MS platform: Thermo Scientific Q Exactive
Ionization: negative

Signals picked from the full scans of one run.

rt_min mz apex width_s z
9.60 75.008 7.4e5 3 -
9.61 131.041 2.5e5 4 -
9.61 175.001 2.4e5 32 -
9.62 92.928 5.5e5 2 -
9.62 131.043 2.5e5 3 -
9.62 344.057 1.2e5 17 -
9.63 256.236 1.4e5 52 -
9.63 74.024 1.1e5 3 -
9.63 221.989 9.5e5 24 1
9.63 73.029 4.9e5 4 -
9.64 343.053 8.7e5 27 -
9.64 213.093 2.0e5 31 -
9.66 92.928 5.7e5 6 -
9.66 256.059 1.9e5 18 -
9.66 96.960 1.8e5 5 -
9.66 379.030 1.3e5 13 -
9.67 89.024 6.7e5 5 -
9.67 130.052 1.3e5 8 -
9.67 130.138 1.2e5 4 -
9.67 206.002 1.2e5 12 -
9.68 282.084 4.9e5 46 -
9.68 182.929 3.7e5 21 1
9.68 96.969 2.4e5 27 -
9.69 210.949 2.0e5 12 1
9.71 301.120 1.1e5 19 -
9.71 164.058 2.2e5 28 -
9.72 211.946 2.0e5 11 -
9.72 119.947 5.3e5 22 -
9.72 121.944 2.0e5 28 -
9.73 283.264 3.5e5 191 -
9.74 265.074 1.8e5 64 -
9.74 92.928 5.0e5 2 -
9.75 131.042 1.9e5 4 -
9.75 235.072 1.2e5 17 -
9.75 235.953 1.1e5 7 -
9.76 181.966 3.7e5 4 -
9.76 208.985 7.3e5 3 -
9.76 183.963 1.2e5 3 -
9.76 328.962 1.1e5 2 -
9.77 124.050 4.4e5 2 -
9.77 418.000 1.5e5 2 -
9.77 272.999 1.2e5 52 -
9.78 157.123 5.2e5 264 -
9.79 131.139 1.6e5 3 -
9.80 74.024 1.1e5 4 -
9.81 75.008 8.5e5 12 -
9.82 130.051 1.9e5 7 -
9.82 106.981 3.0e5 8 -
9.82 150.022 2.9e5 3 -
9.82 749.079 1.8e5 7 1
9.82 501.045 1.1e5 7 -
9.83 89.024 6.6e5 25 -
9.83 81.953 1.9e5 10 -
9.84 125.006 9.4e5 11 -
9.84 73.029 5.6e5 88 -
9.84 129.055 3.3e5 168 -
9.84 874.093 1.3e5 5 -
9.84 74.024 1.1e5 3 -
9.84 499.050 6.3e5 8 -
9.84 624.065 2.6e5 8 1
9.86 277.083 3.2e5 11 -
9.87 125.004 3.8e5 16 -
9.87 117.019 3.5e5 20 -
9.87 94.030 2.9e5 6 -
9.87 374.036 1.1e5 9 -
9.87 127.006 1.1e5 12 -
9.87 521.032 1.8e5 15 -
9.87 171.066 1.5e5 9 -
9.89 131.139 1.2e5 2 -
9.90 128.071 2.5e5 56 -
9.90 131.043 1.1e5 8 -
9.91 115.040 3.8e5 11 -
9.91 304.060 2.4e5 11 -
9.91 165.019 7.9e5 8 1
9.93 130.136 8.5e5 2 -
9.93 187.002 2.0e5 55 -
9.96 124.052 7.8e5 3 -
9.96 74.024 1.1e5 4 -
9.98 123.962 4.9e5 3 -
9.99 137.035 1.6e5 33 -
10.00 115.040 3.8e5 6 -
10.01 159.029 9.3e5 15 1
10.02 123.964 7.2e5 3 -
10.03 249.047 1.7e5 9 -
10.03 83.025 4.4e5 4 -
10.03 117.019 2.8e5 6 -
10.04 273.056 1.1e5 11 -
10.05 124.052 7.9e5 5 -
10.05 208.054 2.0e5 10 -
10.05 209.057 2.0e5 10 -
10.05 212.067 4.3e5 11 -
10.06 211.064 2.2e5 9 -
10.06 116.071 1.9e5 136 -
10.07 276.066 5.0e5 11 -
10.07 270.046 1.5e5 9 -
10.09 115.040 3.7e5 8 -
10.09 105.989 3.6e5 16 -
10.09 74.024 1.1e5 4 -
10.10 123.963 7.4e5 2 -
10.11 124.050 6.8e5 3 -
10.11 131.041 1.3e5 6 -
10.13 124.052 6.5e5 3 -
10.13 199.170 2.0e5 126 -
10.14 131.139 1.3e5 3 -
10.15 247.166 3.1e5 20 -
10.15 123.963 6.8e5 4 -
10.17 130.137 4.7e5 2 -
10.17 134.894 6.2e5 17 -
10.18 83.025 4.3e5 4 -
10.20 124.052 6.5e5 5 -
10.21 89.024 5.6e5 90 -
10.23 356.171 1.3e5 87 -
10.23 131.043 1.1e5 5 -
10.24 83.025 4.2e5 2 -
10.24 122.976 3.5e5 44 -
10.24 183.012 1.8e5 22 1
10.24 106.041 1.2e5 2 -
10.27 124.051 6.4e5 4 -
10.27 180.142 1.3e5 8 -
10.28 142.998 1.5e5 2 -
10.28 123.963 6.3e5 9 -
10.29 130.132 3.6e5 3 -
10.30 124.052 4.5e5 2 -
10.32 124.051 5.9e5 2 -
10.32 163.040 1.9e5 54 -
10.33 180.145 1.3e5 6 -
10.35 124.051 5.7e5 2 -
10.35 283.078 3.4e5 36 -
10.36 112.985 1.4e5 117 -
10.37 130.135 8.6e5 2 -
10.37 179.991 1.3e5 5 -
10.39 123.963 5.4e5 1 -
10.40 130.134 7.9e5 6 -
10.40 124.052 5.6e5 3 -
10.40 180.143 1.5e5 2 -
10.40 230.046 1.5e5 47 -
10.42 142.998 1.4e5 11 -
10.44 130.039 6.1e5 3 -
10.45 130.040 5.8e5 6 -
10.46 129.092 1.7e5 180 -
10.49 142.998 1.2e5 3 -
10.51 221.066 2.1e5 2 -
10.52 123.963 4.9e5 1 -
10.52 179.988 1.5e5 4 -
10.53 142.998 1.1e5 2 -
10.55 130.135 3.3e5 4 -
10.55 124.984 1.2e5 8 -
10.57 124.052 4.5e5 5 -
10.59 130.133 2.5e5 2 -
10.59 130.038 2.0e5 3 -
10.60 123.961 1.9e5 3 -
10.61 130.040 2.9e5 5 -
10.62 123.963 4.5e5 6 -
10.62 87.020 1.6e5 34 -
10.62 165.033 1.1e5 68 -
10.64 116.031 1.8e5 2 -
10.64 142.998 1.2e5 6 -
10.70 124.052 3.9e5 3 -
10.74 124.051 3.5e5 3 -
10.74 116.110 2.4e5 5 -
10.76 123.964 3.2e5 2 -
10.76 116.032 2.6e5 6 -
10.77 124.051 3.9e5 5 -
10.77 278.160 1.4e5 5 1
10.77 140.035 1.1e5 18 -
10.79 123.963 3.6e5 4 -
10.79 116.031 3.1e5 2 -
10.81 116.112 3.1e5 5 -
10.81 152.048 1.7e5 53 -
10.82 102.056 1.6e5 59 -
10.84 241.086 1.8e5 58 -
10.84 297.145 1.8e5 27 1
10.86 177.096 2.2e5 33 -
10.87 116.031 3.4e5 8 -
10.91 116.111 3.5e5 1 -
10.98 116.031 3.6e5 7 -
10.99 124.051 3.1e5 6 -
11.02 116.032 3.2e5 5 -
11.04 209.949 1.7e5 19 1
11.04 116.111 3.6e5 5 -
11.04 141.070 1.2e5 5 -
11.08 418.000 1.2e5 35 -
11.08 116.032 3.7e5 5 -
11.11 141.069 1.3e5 5 -
11.12 116.111 3.7e5 5 -
11.12 180.144 1.8e5 4 -
11.12 525.664 1.4e5 17 -
11.13 123.962 2.5e5 4 -
11.15 180.142 1.6e5 3 -
11.17 119.947 1.3e5 33 -
11.17 105.989 8.3e5 86 -
11.20 93.034 1.4e5 92 -
11.21 327.063 1.9e5 39 -
11.22 119.050 1.6e5 80 -
11.23 163.040 2.2e5 22 -
11.24 116.033 2.7e5 2 -
11.25 179.990 1.7e5 1 1
11.25 140.964 1.3e5 1 -
11.28 262.069 3.0e5 43 1
11.28 235.953 1.8e5 18 -
11.31 225.015 5.5e5 25 1
11.31 116.111 4.5e5 11 -
11.31 124.051 3.3e5 16 -
11.31 116.032 2.1e5 2 -
11.31 222.015 1.6e5 37 -
11.31 141.070 1.4e5 12 -
11.31 524.656 1.3e5 16 -
11.31 166.014 1.2e5 60 -
11.32 124.984 1.3e5 29 -
11.34 116.031 4.2e5 2 -
11.34 116.113 2.7e5 2 -
11.34 124.053 1.8e5 2 -
11.36 183.004 1.7e5 69 -
11.39 116.031 4.6e5 2 -
11.39 123.962 3.3e5 10 -
11.40 140.963 1.5e5 10 -
11.40 163.040 1.4e5 9 -
11.40 223.019 1.1e5 40 -
11.41 141.071 1.2e5 4 -
11.41 180.144 1.1e5 4 -
11.44 210.999 2.7e5 62 -
11.44 141.070 1.5e5 6 -
11.46 116.032 5.0e5 4 1
11.47 142.020 5.0e5 70 -
11.48 116.111 4.9e5 1 -
11.48 127.001 1.1e5 61 -
11.48 143.021 1.1e5 62 -
11.49 83.025 5.2e5 82 1
11.51 156.990 6.8e5 72 -
11.51 116.110 4.1e5 3 -
11.51 136.051 1.6e5 3 -
11.51 202.026 6.3e5 26 -
11.52 123.962 4.5e5 2 -
11.52 140.962 1.4e5 3 -
11.53 136.051 2.2e5 1 -
11.53 283.028 1.5e5 22 -
11.56 290.102 2.5e5 6 -
11.57 116.031 6.0e5 5 1
11.57 198.074 5.8e5 41 -
11.57 116.110 2.3e5 1 -
11.57 140.963 1.5e5 3 -
11.57 203.023 8.5e5 27 -
11.57 220.948 1.5e5 6 -
11.57 279.192 1.2e5 6 -
11.57 247.947 1.1e5 10 -
11.58 124.052 7.1e5 5 -
11.58 116.112 6.7e5 7 -
11.58 352.121 5.2e5 7 -
11.58 221.159 1.4e5 7 -
11.58 419.666 1.4e5 5 -
11.58 248.198 1.1e5 10 -
11.59 366.149 4.1e5 10 -
11.59 136.051 3.9e5 4 -
11.59 123.961 2.9e5 3 -
11.59 176.981 1.2e5 33 -
11.59 94.972 1.2e5 38 -
11.59 203.029 1.2e5 24 -
11.59 221.154 1.3e5 7 -
11.60 116.031 7.0e5 2 -
11.60 124.050 5.1e5 1 -
11.60 258.083 3.0e5 17 1
11.61 215.032 1.1e5 10 -
11.62 116.111 7.2e5 1 -
11.62 119.035 2.3e5 59 -
11.62 314.118 8.5e5 4 1
11.62 83.025 5.2e5 1 -
11.62 136.051 4.5e5 1 -
11.62 134.047 4.0e5 10 -
11.62 371.105 1.8e5 6 -
11.62 327.087 1.2e5 11 -
11.63 196.061 5.2e5 8 -
11.63 124.050 5.1e5 2 -
11.63 145.025 1.5e5 5 -
11.63 384.087 1.5e5 3 -
11.63 332.129 1.4e5 3 -
11.63 130.039 1.2e5 7 -
11.63 116.031 8.3e5 2 -
11.63 158.020 2.3e5 5 -
11.63 126.019 1.1e5 8 -
11.64 83.025 5.0e5 1 -
11.64 116.035 2.9e5 3 -
11.64 117.037 1.6e5 4 -
11.64 350.109 3.8e5 7 1
11.64 144.030 2.8e5 9 -
11.64 422.171 1.1e5 4 -
11.65 111.020 2.7e5 38 -
11.65 188.075 1.6e5 5 -
11.65 148.007 1.5e5 4 -
11.65 232.101 1.3e5 5 -
11.65 196.072 3.8e5 5 1
11.65 274.111 1.4e5 5 -
11.65 173.081 1.2e5 7 -
11.65 139.051 1.2e5 6 -
11.65 99.006 1.1e5 10 -
11.66 116.110 9.5e5 3 -
11.66 287.034 5.0e5 7 1
11.66 356.113 1.4e5 6 -
11.66 206.049 1.2e5 5 -
11.66 199.055 1.1e5 15 -
11.66 261.028 4.0e5 6 -
11.66 105.019 3.3e5 9 -
11.66 266.019 2.3e5 15 -
11.66 485.085 1.3e5 4 -
11.66 182.996 1.1e5 4 -
11.66 126.049 1.1e5 3 -
11.67 199.969 5.3e5 8 -
11.67 239.087 4.8e5 6 -
11.67 221.066 4.2e5 5 1
11.67 361.075 1.3e5 6 -
11.67 201.113 1.2e5 5 -
11.67 125.957 1.2e5 6 -
11.67 112.040 1.3e5 13 -
11.67 96.960 1.2e5 8 -
11.67 147.049 1.2e5 6 -
11.68 106.981 5.1e5 5 -
11.68 624.065 3.6e5 5 1
11.68 462.058 2.6e5 5 -
11.68 370.057 1.2e5 5 -
11.68 125.004 7.9e5 7 -
11.68 206.010 6.0e5 19 -
11.68 131.090 3.8e5 130 -
11.68 227.086 3.5e5 7 -
11.68 341.113 3.2e5 4 -
11.68 173.093 3.0e5 6 -
11.68 374.036 2.3e5 5 -
11.68 357.108 1.4e5 7 -
11.68 241.999 1.4e5 4 -
11.68 223.056 1.1e5 2 -
11.69 108.029 3.1e5 8 -
11.69 104.034 1.4e5 3 -
11.69 183.974 1.1e5 7 -
11.70 81.953 3.6e5 6 -
11.70 312.095 1.2e5 8 -
11.70 251.017 8.2e5 5 -
11.70 311.095 1.7e5 8 -
11.70 521.032 1.5e5 9 -
11.70 263.068 1.5e5 6 -
11.70 80.965 1.4e5 8 -
11.70 874.093 1.4e5 5 -
11.70 279.094 1.1e5 5 -
11.71 115.040 4.5e5 100 -
11.71 89.043 4.3e5 5 -
11.71 150.023 4.0e5 5 -
11.71 312.086 3.6e5 8 -
11.71 749.080 2.0e5 5 -
11.71 126.047 1.3e5 6 -
11.71 117.069 3.8e5 9 -
11.71 159.029 1.4e5 16 -
11.72 309.087 5.2e5 8 -
11.73 242.043 1.3e5 7 -
11.73 118.078 1.3e5 10 -
11.73 81.045 1.2e5 6 -
11.73 307.040 4.2e5 13 1
11.73 309.109 1.8e5 5 -
11.74 73.029 3.6e5 6 -
11.74 212.059 1.1e5 9 -
11.74 116.033 7.7e5 1 -
11.75 301.151 5.8e5 10 -
11.76 140.986 1.2e5 21 -
11.76 131.035 6.7e5 10 -
11.76 89.024 6.4e5 8 -
11.76 167.013 2.1e5 15 -
11.78 166.062 5.3e5 6 -
11.78 124.050 3.3e5 3 -
11.79 148.051 3.7e5 6 -
11.80 89.024 6.6e5 5 -
11.80 244.977 2.0e5 12 -
11.80 378.140 2.1e5 10 -
11.80 208.985 2.1e5 4 -
11.80 181.966 1.8e5 6 -
11.80 137.986 1.2e5 19 -
11.81 73.029 4.0e5 5 -
11.81 148.051 3.9e5 2 -
11.81 292.060 2.0e5 7 -
11.82 117.037 5.7e5 8 -
11.82 138.019 3.9e5 26 -
11.82 139.043 2.1e5 3 -
11.82 378.149 3.9e5 53 -
11.83 215.032 4.7e5 41 -
11.83 184.994 7.9e5 5 -
11.83 87.027 2.5e5 7 -
11.84 173.056 7.3e5 6 1
11.84 135.030 4.1e5 7 -
11.84 227.067 1.8e5 13 -
11.84 127.051 1.3e5 6 -
11.84 220.950 4.5e5 7 -
11.84 134.047 3.6e5 4 -
11.84 250.076 2.8e5 43 -
11.84 518.101 1.5e5 7 1
11.85 122.975 7.5e5 20 -
11.85 135.971 3.3e5 29 -
11.85 171.066 2.4e5 9 -
11.85 155.046 1.8e5 8 -
11.85 74.999 5.0e5 9 -
11.85 121.972 1.7e5 17 -
11.85 359.140 1.1e5 6 -
11.86 131.044 4.4e5 10 -
11.86 87.027 3.0e5 7 -
11.87 306.040 3.3e5 7 -
11.87 76.039 1.8e5 11 -
